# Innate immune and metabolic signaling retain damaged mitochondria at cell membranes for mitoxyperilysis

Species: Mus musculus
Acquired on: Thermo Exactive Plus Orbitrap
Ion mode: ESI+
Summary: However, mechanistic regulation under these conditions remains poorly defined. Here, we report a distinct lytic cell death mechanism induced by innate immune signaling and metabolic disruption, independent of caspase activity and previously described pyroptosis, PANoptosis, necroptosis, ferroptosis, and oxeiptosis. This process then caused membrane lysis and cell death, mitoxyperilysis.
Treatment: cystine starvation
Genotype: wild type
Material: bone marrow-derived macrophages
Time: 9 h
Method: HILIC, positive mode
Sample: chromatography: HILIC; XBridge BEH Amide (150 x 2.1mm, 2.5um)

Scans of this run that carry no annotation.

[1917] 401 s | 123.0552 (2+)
80.0495 (9), 82.0525 (24), 96.0444 (2), 106.0287 (1), 123.0553 (100)

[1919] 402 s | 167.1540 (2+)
70.0652 (5), 72.0808 (6), 96.0807 (17), 98.0964 (5), 122.0964 (23), 124.1121 (14), 125.0822 (100), 150.1277 (24), 167.1543 (68)

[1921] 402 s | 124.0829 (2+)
73.8223 (14), 81.0529 (12), 81.0698 (20), 82.0525 (23), 83.0240 (31), 83.0559 (44), 83.0603 (100), 96.0808 (11)

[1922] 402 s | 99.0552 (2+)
54.0341 (3), 55.0375 (1), 55.0545 (3), 56.0498 (11), 56.0578 (1), 57.0450 (29), 57.0531 (5), 58.0290 (29), 58.0528 (4), 58.0654 (4), 70.0607 (3), 70.0652 (8), 71.0604 (6), 71.0685 (11), 72.0444 (22), 80.0574 (1), 81.0447 (1), 81.0699 (3), 82.0481 (10), 82.0651 (7), 82.0733 (5), 99.0553 (100)

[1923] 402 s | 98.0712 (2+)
54.0342 (16), 55.0546 (12), 56.0498 (61), 57.0450 (20), 68.0495 (6), 69.0574 (14), 70.0652 (100), 71.0856 (4), 79.0542 (14), 81.0447 (50), 81.0699 (27), 98.0713 (86)

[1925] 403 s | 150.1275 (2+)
67.0292 (4), 68.0262 (1), 68.0325 (3), 68.0369 (1), 68.0496 (2), 94.0650 (1), 95.0855 (1), 105.0699 (2), 107.0856 (1), 108.0681 (1), 108.0807 (2), 109.0398 (1), 109.0717 (1), 109.0760 (8), 109.0887 (3), 121.0887 (1), 122.0965 (4), 134.0963 (1), 135.1043 (16), 148.1121 (2), 150.1278 (100)

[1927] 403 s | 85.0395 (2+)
85.0396 (100), 85.0760 (2)

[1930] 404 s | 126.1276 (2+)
55.0545 (2), 56.0498 (6), 58.0654 (1), 67.0544 (1), 69.0699 (1), 70.0652 (2), 71.0855 (1), 72.0808 (3), 79.0542 (1), 81.0699 (2), 82.0651 (3), 83.0854 (1), 84.0807 (5), 85.0395 (1), 85.0759 (1), 96.0807 (1), 97.0886 (5), 98.0964 (3), 109.0760 (2), 109.1012 (1), 111.1040 (1), 126.1277 (100)

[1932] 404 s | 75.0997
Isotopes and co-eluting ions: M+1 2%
58.0290 (1), 75.0998 (100)

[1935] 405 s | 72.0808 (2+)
55.0420 (1), 55.0545 (1), 57.0575 (1), 72.0808 (100)

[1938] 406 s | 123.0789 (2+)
80.0495 (12), 82.0525 (100), 123.0790 (5)

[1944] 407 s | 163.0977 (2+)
54.0342 (100), 55.0546 (10), 57.0702 (22), 81.0447 (74), 82.0526 (4), 89.0597 (19), 122.0713 (57), 140.0820 (6), 163.0978 (31)

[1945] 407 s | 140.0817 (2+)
57.0450 (7), 58.0290 (100), 81.0209 (12), 96.0808 (6), 97.0842 (5), 98.0713 (44), 98.0794 (7), 98.0964 (5), 99.0553 (38), 99.0997 (5), 112.0950 (7), 122.0713 (24), 122.0964 (5), 123.0997 (4), 140.0819 (36)

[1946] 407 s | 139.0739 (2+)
55.0546 (5), 56.0498 (5), 57.0212 (7), 68.0496 (4), 68.9972 (5), 70.0652 (25), 79.0542 (5), 81.0699 (9), 84.0808 (16), 94.0651 (18), 96.0807 (65), 97.0760 (100), 98.0474 (27), 98.0964 (76), 110.0838 (9), 111.0917 (82), 122.0964 (42), 124.0996 (11), 139.0743 (6)

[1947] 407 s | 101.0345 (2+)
55.0546 (12), 56.0498 (5), 57.0702 (36), 58.0290 (7), 59.0606 (100), 60.0446 (10), 101.0346 (15)

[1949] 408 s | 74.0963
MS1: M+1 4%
74.0964 (100)

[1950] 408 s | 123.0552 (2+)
80.0495 (9), 82.0526 (53), 123.0553 (100)

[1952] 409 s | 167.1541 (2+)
70.0652 (7), 72.0808 (11), 96.0807 (24), 98.0964 (7), 112.1120 (4), 122.0964 (34), 124.1121 (22), 125.0822 (90), 125.1073 (4), 135.1042 (4), 150.1277 (34), 167.1542 (100)

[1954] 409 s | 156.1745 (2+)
58.0654 (100), 83.0491 (8), 156.1747 (55)

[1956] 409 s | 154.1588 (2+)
58.0654 (18), 72.0444 (12), 72.0808 (56), 112.1121 (33), 125.1200 (3), 154.1590 (100)

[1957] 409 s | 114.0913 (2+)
55.0545 (2), 56.0498 (1), 57.0338 (1), 58.0654 (5), 68.0496 (1), 69.0700 (5), 70.0652 (11), 71.0492 (1), 71.0685 (2), 71.0855 (1), 72.0808 (17), 74.0474 (1), 79.0542 (5), 81.0573 (1), 86.0600 (5), 86.0964 (4), 96.0807 (8), 97.0648 (5), 97.0841 (3), 114.0914 (100)

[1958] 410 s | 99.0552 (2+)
54.0341 (2), 55.0375 (2), 55.0545 (2), 56.0498 (9), 57.0450 (28), 57.0531 (5), 58.0290 (30), 58.0528 (4), 58.0654 (3), 70.0652 (6), 71.0604 (5), 71.0685 (11), 72.0444 (21), 80.0576 (2), 81.0699 (5), 82.0418 (2), 82.0481 (13), 82.0651 (5), 82.0733 (3), 84.0557 (1), 99.0553 (100)

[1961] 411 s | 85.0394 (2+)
85.0396 (100), 85.0760 (2)

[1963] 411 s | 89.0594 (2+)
61.1333 (3), 62.0198 (3), 62.0756 (2), 62.9753 (2), 64.6795 (3), 65.9194 (3), 67.3350 (2), 68.7358 (3), 72.0445 (24), 72.0807 (6), 74.4686 (3), 78.7651 (2), 87.4455 (3), 89.0597 (100), 91.6225 (4), 97.2901 (3), 101.3435 (4)

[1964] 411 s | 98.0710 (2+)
54.0342 (16), 55.0545 (9), 56.0498 (43), 57.0212 (5), 57.0450 (24), 68.0495 (5), 69.0574 (9), 70.0652 (74), 71.0855 (3), 79.0542 (10), 81.0447 (65), 81.0698 (20), 98.0713 (100)

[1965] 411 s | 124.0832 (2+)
82.0525 (1), 83.0240 (1), 83.0560 (2), 83.0603 (5), 124.0870 (100)

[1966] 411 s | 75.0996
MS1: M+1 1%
58.0290 (1), 75.0998 (100)

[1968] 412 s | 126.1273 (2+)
55.0545 (2), 56.0498 (6), 57.0701 (1), 58.0654 (1), 59.0606 (1), 67.0543 (1), 68.0495 (1), 70.0652 (2), 71.0856 (1), 72.0808 (3), 79.0541 (1), 81.0447 (1), 81.0699 (2), 82.0651 (3), 83.0854 (1), 84.0808 (5), 85.0397 (1), 85.0760 (1), 96.0807 (2), 97.0886 (4), 98.0964 (4), 109.0761 (3), 126.1277 (100)

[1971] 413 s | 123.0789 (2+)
80.0495 (12), 82.0525 (100), 123.0790 (4)

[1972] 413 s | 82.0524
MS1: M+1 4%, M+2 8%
54.0341 (28), 55.0375 (58), 61.8898 (11), 82.0525 (100)

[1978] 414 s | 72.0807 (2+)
55.0420 (1), 55.0546 (2), 72.0808 (100)

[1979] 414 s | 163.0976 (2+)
54.0342 (100), 55.0545 (9), 57.0702 (35), 81.0447 (67), 89.0597 (26), 122.0713 (57), 140.0820 (7), 163.0979 (30)

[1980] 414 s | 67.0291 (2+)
67.0292 (100), 67.0544 (3)

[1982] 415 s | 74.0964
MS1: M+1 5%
74.0601 (1), 74.0964 (100)

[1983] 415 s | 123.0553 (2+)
80.0495 (9), 82.0526 (31), 96.0444 (2), 123.0553 (100)

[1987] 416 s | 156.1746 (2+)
58.0654 (100), 83.0491 (7), 156.1747 (72)

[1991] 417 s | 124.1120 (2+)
79.0542 (11), 81.0528 (15), 81.0699 (24), 82.0525 (19), 82.0651 (9), 83.0240 (15), 83.0559 (32), 83.0603 (72), 96.0808 (17), 124.1121 (100)

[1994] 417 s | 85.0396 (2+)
85.0396 (100), 85.0760 (1)

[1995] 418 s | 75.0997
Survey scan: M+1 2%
58.0290 (1), 75.0998 (100)

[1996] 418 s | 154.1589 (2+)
58.0654 (17), 72.0444 (10), 72.0808 (52), 112.1121 (37), 125.1199 (3), 154.1590 (100)
